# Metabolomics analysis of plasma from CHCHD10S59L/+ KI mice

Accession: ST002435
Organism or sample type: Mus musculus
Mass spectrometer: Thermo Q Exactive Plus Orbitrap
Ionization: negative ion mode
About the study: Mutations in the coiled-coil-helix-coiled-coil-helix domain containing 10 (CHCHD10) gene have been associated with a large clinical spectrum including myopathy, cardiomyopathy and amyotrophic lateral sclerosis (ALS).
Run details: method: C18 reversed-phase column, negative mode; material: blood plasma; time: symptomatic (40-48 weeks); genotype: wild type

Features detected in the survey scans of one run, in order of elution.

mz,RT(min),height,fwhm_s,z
407.093,10.38,2.8e5,3,-
306.919,10.38,2.3e5,2,-
405.126,10.38,2.3e5,5,-
285.081,10.38,2.1e5,4,-
857.328,10.38,2.1e5,3,-
356.086,10.38,1.9e5,4,-
219.951,10.38,1.9e5,7,-
294.953,10.38,1.8e5,2,-
439.043,10.39,3.6e5,2,-
737.327,10.39,3.2e5,4,-
489.213,10.39,3.1e5,3,-
585.253,10.39,2.7e5,4,-
555.177,10.39,2.5e5,4,-
325.156,10.39,2.4e5,2,-
621.170,10.39,2.2e5,5,-
375.051,10.39,2.0e5,2,-
237.080,10.39,1.8e5,6,-
224.859,10.39,1.8e5,3,-
671.185,10.39,1.1e6,4,1
351.071,10.39,1.1e6,4,-
114.933,10.39,7.9e5,12,-
447.046,10.39,6.6e5,3,-
559.045,10.39,5.6e5,2,-
424.074,10.39,5.5e5,4,-
565.062,10.39,4.2e5,2,-
367.224,10.39,4.2e5,2,-
445.061,10.39,4.1e5,2,-
496.100,10.39,3.9e5,3,-
325.050,10.39,3.7e5,5,-
433.030,10.39,3.5e5,5,-
353.068,10.39,3.4e5,4,-
354.053,10.39,3.4e5,3,-
745.190,10.39,3.1e5,3,-
238.931,10.39,2.9e5,4,-
111.019,10.39,2.4e5,2,-
401.266,10.39,5.3e5,3,-
430.109,10.39,5.3e5,3,-
198.931,10.39,4.7e5,3,-
228.132,10.39,3.6e5,4,-
385.224,10.39,2.9e5,5,-
